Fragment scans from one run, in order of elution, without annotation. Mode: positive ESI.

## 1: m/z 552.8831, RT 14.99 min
167.9940 12
237.9287 4
385.8969 100
386.9016 30
387.8922 39
403.9062 5
404.9133 7

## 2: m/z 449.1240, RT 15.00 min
88.0223 5
97.0655 5
123.0808 5
133.0176 5
167.9941 12
205.9398 5
223.9515 22
241.9622 100
242.9651 6
250.0358 9
259.9727 17
281.9934 52
282.1378 22
282.9957 5
300.0042 36
300.1488 48
301.1525 4
318.1595 6

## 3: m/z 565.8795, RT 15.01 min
88.0222 3
136.0219 5
167.9939 4
171.1038 4
186.0917 8
247.9266 8
249.9246 18
251.0853 13
300.1489 3
323.1068 4
335.0675 9
368.0528 5
396.8922 21
397.8947 15
398.8907 100
399.8924 23
400.0249 42
400.1311 4

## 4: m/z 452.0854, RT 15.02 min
88.0222 9
119.9941 3
132.0811 3
160.0759 7
167.9940 7
170.0971 6
171.1045 38
174.0917 20
175.0993 4
203.0944 31
291.1259 4
300.1481 3
306.1493 4
355.0882 9
370.1113 100
371.1146 16
388.1121 89
389.1123 27

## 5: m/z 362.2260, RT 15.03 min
59.0500 8
95.0863 3
113.0602 3
123.0809 5
141.0913 15
151.0757 8
166.9861 6
167.9940 100
168.9973 6
169.0862 33
169.9895 5
170.0895 5
227.1282 59
228.1317 13
239.9239 13
257.9345 5

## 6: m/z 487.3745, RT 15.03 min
88.0223 6
136.0219 14
167.9942 5
168.0811 10
170.0965 9
171.1045 54
174.0918 11
186.0917 100
203.0945 6
226.1805 71
251.0616 6
303.0953 12
322.0987 79
335.0676 68
336.0745 15
367.0577 10
399.0314 8
441.0445 6

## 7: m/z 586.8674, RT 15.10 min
136.0219 6
157.0174 5
167.9940 12
175.0282 5
211.0643 6
226.1808 5
239.9239 15
241.9622 16
257.9344 8
282.1378 7
300.1487 15
355.9203 49
356.9274 43
373.9308 43
374.9350 8
387.8922 100
388.8969 25
406.9093 5

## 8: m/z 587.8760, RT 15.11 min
136.0220 11
157.0175 6
167.9942 12
211.0644 7
239.9239 28
241.9620 10
257.9344 20
289.9471 6
335.0678 6
355.9204 33
356.9273 100
357.9277 12
373.9310 27
374.9355 18
387.8922 57
388.8970 57
389.8900 16
406.9104 12

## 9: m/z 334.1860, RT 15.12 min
165.9787 4
166.9862 100
167.9894 49
168.9818 42
258.0238 4

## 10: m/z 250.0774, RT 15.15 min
170.0967 4
171.0916 3
171.1046 6
236.0618 100
250.0773 25

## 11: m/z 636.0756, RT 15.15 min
136.0219 13
167.9939 8
168.0810 10
170.0968 18
171.1045 12
174.0917 18
186.0918 29
233.0507 8
234.0590 7
235.0667 12
237.0459 20
303.0955 48
320.0442 12
335.0676 100
336.0721 21
399.0314 8
406.1357 19
470.0977 31

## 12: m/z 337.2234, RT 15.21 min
123.0808 3
166.9863 32
167.9737 4
167.9905 10
168.9819 100
169.0912 3
169.9857 14
170.9776 26
171.1045 23
304.0996 9
320.1975 40
321.2007 5

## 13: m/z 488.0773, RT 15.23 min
136.0218 13
167.9939 4
168.0808 10
170.0970 5
171.1046 50
172.1078 6
174.0916 8
186.0918 100
187.0953 7
203.0943 7
251.0618 7
303.0953 13
320.0450 4
322.0991 36
335.0677 47
336.0733 12
367.0580 4
441.0456 6

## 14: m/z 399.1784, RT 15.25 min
167.9939 5
231.9132 4
247.9264 17
249.9241 100
250.9277 7
303.0952 4
335.0676 5
399.1771 3

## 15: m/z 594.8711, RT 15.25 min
88.0224 6
136.0219 10
167.9940 58
186.0915 6
215.9548 8
246.9187 10
247.9264 100
248.9295 5
251.0854 9
319.0358 9
323.0309 8
335.0676 11
364.9279 8
368.0528 12
396.9025 40
400.0257 19
401.0297 5
428.0201 15

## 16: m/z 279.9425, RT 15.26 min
123.0809 9
149.0237 16
158.0602 4
166.9862 20
167.9941 19
170.0966 4
171.1043 6
236.0618 60
237.0615 15
238.9140 11
239.9236 12
241.9616 5
242.9320 5
251.0854 100
252.0855 35
253.0804 3
256.9263 59
257.9323 8

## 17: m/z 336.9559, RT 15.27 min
123.0811 3
140.0923 5
165.9781 5
166.9863 58
167.9892 36
168.9819 100
169.0914 7
169.9853 38
170.9774 17
171.1044 19
186.0921 4
236.0751 3
303.0956 20
304.0993 9
320.1978 18
336.9576 43

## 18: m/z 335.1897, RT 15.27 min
165.9784 4
166.9862 100
167.9739 4
167.9893 14
168.9818 97
169.9855 5
199.9464 4
257.0201 3
303.0950 4

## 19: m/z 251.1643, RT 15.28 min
170.0968 5
171.1043 6
236.0618 100
237.0619 15

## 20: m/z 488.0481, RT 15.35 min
136.0219 8
168.0810 6
170.0968 26
171.1046 28
174.0917 32
186.0918 58
187.0952 5
202.0866 9
203.0943 5
234.0585 11
303.0945 7
322.0988 36
335.0677 35
336.0740 8
390.0800 11
407.0830 100
408.0879 19
488.0533 20

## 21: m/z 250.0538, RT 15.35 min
170.0967 4
171.1047 6
236.0619 100
250.0538 4

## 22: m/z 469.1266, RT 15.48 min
146.0603 8
156.0880 13
170.0968 49
171.1043 23
173.0712 13
174.0787 15
174.0918 31
186.0917 100
187.0951 19
187.1144 9
202.0866 20
216.1133 7
219.0771 27
234.0587 13
235.0662 16
247.1180 7
250.0537 8
406.1351 15

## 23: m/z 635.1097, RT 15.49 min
136.0219 7
146.0603 4
168.0813 7
170.0968 7
171.1045 21
172.0757 4
174.0919 10
186.0917 100
187.0952 10
219.0770 8
235.0666 16
237.0449 6
303.0953 18
320.0430 6
335.0677 50
336.0732 7
406.1359 6
470.0976 13

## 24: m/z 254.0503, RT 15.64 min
121.1016 4
123.0809 4
137.0964 6
159.1173 4
177.1278 3
179.1073 3
179.9939 10
207.9889 100
208.9920 17
209.9845 10
238.0583 23
239.0579 5

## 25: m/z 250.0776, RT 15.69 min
170.0967 5
171.0916 4
171.1046 6
185.1075 4
236.0618 100
250.0774 41

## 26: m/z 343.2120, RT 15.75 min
110.0480 30
160.0760 9
170.0968 9
171.1046 100
174.0137 4
174.0918 23
186.0918 22
203.0945 35
218.0638 11
235.0667 66
236.0746 18
237.1267 7
240.2331 4
262.1343 17
265.1209 4
280.0919 8
280.1431 6
308.0858 11

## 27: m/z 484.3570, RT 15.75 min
157.0889 3
169.0889 3
170.0968 10
171.1046 100
184.1125 9
314.0154 3
391.1116 5
405.1277 4
406.1333 3

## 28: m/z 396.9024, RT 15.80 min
72.0452 4
88.0223 66
97.0656 4
123.0809 5
167.9940 9
170.0968 4
171.1042 3
174.0918 9
186.0917 6
229.9151 4
246.9190 6
247.9264 100
248.9178 4
248.9297 4
396.8996 11

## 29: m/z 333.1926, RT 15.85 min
165.9783 5
166.9861 100
167.9892 6
249.1353 3
257.0204 3
259.1194 6
277.1295 3
315.1821 16
333.1932 13

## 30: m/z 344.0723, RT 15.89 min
110.0480 38
160.0761 10
170.0969 14
171.1046 100
172.1077 8
174.0916 29
186.0918 31
203.0944 40
205.0658 9
218.0638 15
235.0666 67
236.0738 27
237.1265 8
240.2324 8
254.0408 11
262.1348 14
280.0911 9
308.0852 15

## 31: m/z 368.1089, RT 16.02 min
98.0971 3
157.0890 12
170.0968 29
171.1045 24
172.0760 10
174.0917 13
186.0918 12
202.0864 3
234.0587 5
252.0694 4
258.1444 3
289.1272 4
290.1298 39
304.1457 20
305.1528 13
353.0891 12
354.0920 100
368.1112 39

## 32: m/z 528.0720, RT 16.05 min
136.0219 9
149.0297 6
168.0810 12
169.0881 5
170.0966 5
171.1046 20
186.0917 21
233.0510 4
298.1317 51
299.1353 7
303.0953 20
320.0442 5
335.0677 67
336.0740 29
362.0938 100
363.0968 14
367.0580 6
399.0312 4

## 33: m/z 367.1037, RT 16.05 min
98.0970 4
157.0889 5
170.0967 18
171.1045 72
172.0759 6
174.0917 13
186.0917 50
187.0992 6
213.1061 13
234.0588 5
258.1444 7
289.1269 13
303.1420 13
304.1456 100
351.0790 4
352.0847 3
353.0892 32
367.1084 14

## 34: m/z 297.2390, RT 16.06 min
101.1160 22
143.1627 100
169.0862 4
171.1047 18
211.0997 4
253.1339 3
297.2397 10

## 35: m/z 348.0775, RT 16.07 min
157.0890 95
158.0925 8
171.1047 3
172.0760 62
173.0828 10
174.0917 4
184.0761 4
186.0916 3
197.0841 11
223.1001 3
239.1184 16
240.1250 4
283.1083 5
284.1160 100
285.1192 13
348.0765 26

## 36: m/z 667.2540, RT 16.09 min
171.1045 4
348.0783 12
362.0934 4
363.1015 100
364.1049 12
369.1155 6

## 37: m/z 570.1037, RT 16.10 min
88.0223 19
171.1046 10
186.0917 12
251.0851 5
298.1317 8
304.1452 7
308.1316 8
340.1212 31
341.1233 6
348.0782 6
362.0940 14
363.1012 34
368.1081 10
369.1153 15
373.1006 8
405.0914 6
506.1426 100
507.1440 22

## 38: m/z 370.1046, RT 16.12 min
157.0889 19
158.0924 3
170.0968 23
171.1039 14
172.0761 10
172.1080 6
174.0916 10
186.0919 3
187.0956 3
290.1299 51
291.1334 11
304.1452 3
305.1521 15
306.1550 3
354.0919 100
355.0951 25
356.0914 6

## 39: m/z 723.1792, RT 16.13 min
160.1124 11
171.1045 19
186.0917 20
298.1314 44
362.0937 100
363.1002 26
368.1077 17
369.1149 20
486.1253 26
487.1328 33
488.1397 14
502.1442 21
515.1520 11
516.1597 28
530.1755 24
531.1833 100
532.1865 20
550.0872 12

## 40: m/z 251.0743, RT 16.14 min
170.0967 6
171.0911 4
171.1039 7
185.1074 3
236.0619 100
237.0624 11

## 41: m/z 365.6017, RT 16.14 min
157.0889 13
170.0968 22
171.1045 38
172.0762 10
172.1076 9
174.0923 7
186.0917 18
284.1160 32
285.1193 7
286.1215 15
298.1317 12
299.1374 15
301.1437 5
303.1420 13
304.1455 12
350.0771 100
351.0792 14
362.0941 14

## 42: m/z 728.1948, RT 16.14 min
171.1045 24
186.0917 18
298.1316 40
299.1350 11
304.1454 16
362.0938 100
363.0986 46
364.1021 19
365.1004 17
366.1024 5
368.1075 40
369.1129 14
487.1336 5
493.1478 5
516.1595 5
531.1833 21
536.1917 7
537.1971 19

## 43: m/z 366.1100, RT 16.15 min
157.0890 20
170.0968 39
171.1045 89
172.0762 14
172.1080 15
174.0922 16
186.0918 45
284.1160 40
285.1190 18
286.1214 19
298.1317 18
299.1365 20
303.1427 65
304.1453 20
350.0771 100
351.0787 42
352.0852 11
362.0939 16

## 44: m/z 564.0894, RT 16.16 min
171.1046 10
186.0918 11
298.1318 11
304.1456 7
308.1311 9
340.1213 31
341.1240 6
349.1347 3
362.0937 16
363.1006 17
368.1077 10
369.1140 4
373.1005 7
436.1668 4
500.1287 100
501.1306 27

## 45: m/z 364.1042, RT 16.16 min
157.0890 33
158.0925 5
170.0968 29
171.1043 19
172.0760 18
172.1077 6
174.0916 11
186.0919 7
253.1340 4
284.1160 75
285.1191 19
298.1311 4
299.1384 14
300.1415 4
348.0782 100
349.0812 26
350.0766 4
364.1047 43

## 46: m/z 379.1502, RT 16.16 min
57.0708 42
59.9911 23
116.0534 100
172.1158 59
173.1196 3
174.0554 5
227.1282 4

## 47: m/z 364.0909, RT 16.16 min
157.0888 24
158.0920 3
170.0966 26
171.1041 16
172.0761 13
172.1081 6
174.0919 9
186.0914 6
284.1159 51
285.1189 9
298.1328 3
299.1382 16
300.1411 4
348.0781 100
349.0811 27
350.0777 4

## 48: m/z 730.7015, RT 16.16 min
170.0967 4
171.1045 13
186.0918 10
298.1318 14
299.1358 3
304.1456 15
348.0786 7
354.0914 8
362.0938 37
363.1014 100
364.1046 9
368.1085 43
369.1152 97
370.1180 6

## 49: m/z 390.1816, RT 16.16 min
57.0707 35
59.9911 16
116.0534 100
117.0568 4
149.0236 7
170.0969 5
171.1048 6
172.1158 91
173.1195 6
174.0912 4
185.0858 5
367.0977 5

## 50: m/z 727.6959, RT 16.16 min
171.1046 19
186.0918 15
298.1317 36
299.1351 7
304.1453 14
362.0939 100
363.0995 43
364.1040 17
365.1006 21
368.1075 37
369.1125 8
515.1522 3
531.1837 8
536.1916 3
537.1969 7

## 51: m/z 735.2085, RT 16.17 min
171.1046 19
186.0917 15
304.1454 34
362.0938 16
363.1001 14
367.1039 11
368.1089 100
369.1146 46
370.1105 10
371.1133 8
492.1391 14
493.1472 17
494.1536 8
508.1585 11
522.1738 14
536.1898 15
537.1973 55
538.2003 9

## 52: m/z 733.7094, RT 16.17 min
170.0964 4
171.1046 20
186.0918 16
298.1316 14
304.1455 38
305.1486 5
362.0938 36
363.1007 31
364.1046 16
365.1009 26
366.1014 4
367.1048 8
368.1076 100
369.1139 45
370.1170 16
371.1129 24
536.1934 5
537.1963 11

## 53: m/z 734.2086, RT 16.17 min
171.1046 26
186.0916 15
298.1312 14
304.1455 38
305.1490 8
362.0938 33
363.0998 26
364.1037 15
365.1016 15
367.1034 8
368.1076 100
369.1132 36
370.1157 16
371.1133 17
492.1390 7
493.1483 8
536.1913 9
537.1974 24

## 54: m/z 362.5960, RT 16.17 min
157.0889 16
170.0966 28
171.1046 46
172.0760 9
172.1081 4
174.0915 8
186.0917 18
187.0985 5
211.0994 6
234.0587 3
253.1337 5
284.1160 44
298.1317 41
299.1379 16
348.0782 100
349.0821 6

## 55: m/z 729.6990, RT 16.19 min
171.1045 30
186.0917 21
298.1317 37
304.1456 31
362.0936 93
363.1010 100
367.1042 9
368.1082 96
369.1150 78
486.1247 8
487.1328 8
493.1465 10
516.1593 8
522.1732 9
531.1831 26
532.1871 10
536.1896 9
537.1970 27

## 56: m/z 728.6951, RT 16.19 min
171.1046 26
186.0918 19
298.1317 40
299.1349 10
304.1454 23
362.0938 100
363.0983 38
364.0971 14
368.1079 63
369.1116 9
487.1333 10
493.1467 9
516.1596 10
521.1666 9
530.1761 10
531.1833 33
536.1906 11
537.1971 32

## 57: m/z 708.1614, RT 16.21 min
86.0607 20
171.1045 49
186.0917 67
283.1081 34
298.1317 53
304.1455 62
310.1220 13
342.1125 26
343.1204 37
362.0938 89
363.1006 60
368.1077 100
369.1146 59
406.0752 76
407.0788 13
508.1343 62
509.1403 21
510.1489 26

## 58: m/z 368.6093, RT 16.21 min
157.0888 19
170.0966 24
171.1045 43
172.0760 10
172.1075 6
174.0916 11
186.0917 20
213.1064 7
234.0587 3
258.1447 7
289.1263 4
290.1298 44
303.1387 3
304.1455 45
305.1520 15
353.0899 6
354.0919 100
355.0960 4

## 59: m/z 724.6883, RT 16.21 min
171.1043 6
186.0918 3
298.1314 11
348.0780 8
362.0937 29
363.1012 100
364.1040 7
531.1814 3
532.1863 5

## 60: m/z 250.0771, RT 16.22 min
170.0968 4
171.0912 10
171.1043 6
185.1076 8
186.1156 4
236.0618 100
250.0775 98

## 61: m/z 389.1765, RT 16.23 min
57.0707 32
59.9911 19
116.0533 100
172.1157 89
185.0859 4

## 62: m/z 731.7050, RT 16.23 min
170.0969 4
171.1045 9
186.0920 6
298.1317 7
299.1360 4
304.1456 10
305.1508 3
348.0780 8
354.0923 8
362.0935 18
363.1013 92
364.1041 17
368.1078 27
369.1152 100
370.1174 11

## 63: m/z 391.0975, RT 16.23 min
57.0708 40
59.9911 23
116.0534 100
117.0571 7
118.0492 4
149.0237 3
172.1158 74
173.1193 14
174.1118 3
185.0856 5

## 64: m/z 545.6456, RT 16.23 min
171.1045 37
172.1079 3
186.0917 25
187.0961 4
211.0998 4
298.1317 49
299.1343 7
304.1454 23
362.0937 100
363.0973 17
364.0936 4
367.1055 6
368.1074 50
369.1116 6

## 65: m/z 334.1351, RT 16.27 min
100.0763 13
157.0888 11
166.9861 11
167.9892 5
168.9819 5
170.0967 5
171.1045 22
172.0760 39
174.0915 7
186.0917 100
187.0952 9
221.0508 5
275.0854 4
320.1194 4

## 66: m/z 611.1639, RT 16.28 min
160.1124 12
171.1046 30
186.0917 41
298.1315 41
304.1454 38
362.0938 91
363.0990 28
368.1078 86
369.1150 73
370.1148 11
374.1086 25
375.1158 22
390.1281 11
404.1432 19
418.1588 15
419.1668 100
420.1685 24
531.1834 35

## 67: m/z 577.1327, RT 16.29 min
88.0223 43
156.1387 35
170.0966 10
171.1045 34
174.0916 13
186.0917 52
215.1759 19
298.1317 42
299.1352 8
304.1455 42
348.0779 8
362.0938 100
363.1008 96
364.1030 17
367.1047 9
368.1077 86
369.1148 84
370.1127 11

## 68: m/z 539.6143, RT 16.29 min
170.0964 10
171.1046 50
172.1079 6
174.0919 8
186.0917 66
187.0969 11
211.1001 7
213.1065 6
253.1340 6
298.1318 71
299.1348 13
303.1405 5
304.1455 46
362.0938 100
363.0978 20
367.1049 5
368.1075 67
369.1127 15

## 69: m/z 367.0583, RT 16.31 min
170.0966 7
171.1045 75
186.0917 39
187.0994 6
213.1061 12
258.1445 9
289.1261 4
303.1411 14
304.1454 100
353.0893 9

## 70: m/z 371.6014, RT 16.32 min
157.0888 12
159.1051 7
170.0967 34
171.1044 17
172.0761 10
172.1065 7
174.0922 16
186.0921 8
187.0959 4
234.0589 11
290.1299 35
291.1325 5
292.1355 10
305.1514 17
307.1568 4
325.1622 14
356.0896 100
357.0938 10

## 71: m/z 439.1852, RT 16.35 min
86.0972 6
88.0223 24
144.1064 6
146.0968 4
160.0760 6
170.0997 100
171.1046 53
172.1084 5
174.0917 33
186.0918 19
187.1128 4
188.1239 6
202.0866 8
234.0588 13
251.0857 7
263.0701 26
264.0733 6
272.9439 9

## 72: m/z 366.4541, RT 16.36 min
170.0967 8
171.1046 81
186.0918 46
187.0993 5
213.1060 13
241.1285 3
258.1444 9
289.1253 3
303.1421 31
304.1455 100
351.0791 8
353.0895 10

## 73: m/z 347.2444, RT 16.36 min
97.0654 3
99.0447 3
123.0809 4
157.0889 81
170.0968 7
171.1046 6
172.0760 48
173.0838 7
174.0916 8
184.0757 3
186.0917 12
197.0841 11
234.0586 5
239.1183 15
283.1080 4
284.1160 100

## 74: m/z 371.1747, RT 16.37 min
157.0889 13
158.0923 14
170.0968 60
171.1036 41
172.0763 12
172.1076 15
174.0918 26
186.0920 23
234.0589 23
290.1295 39
291.1331 42
292.1349 10
304.1452 15
305.1519 15
306.1552 15
325.1614 33
355.0952 83
356.0896 100

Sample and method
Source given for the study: environmental samples
Material: fracking fluid
Method: amino acid targeted analysis
Study: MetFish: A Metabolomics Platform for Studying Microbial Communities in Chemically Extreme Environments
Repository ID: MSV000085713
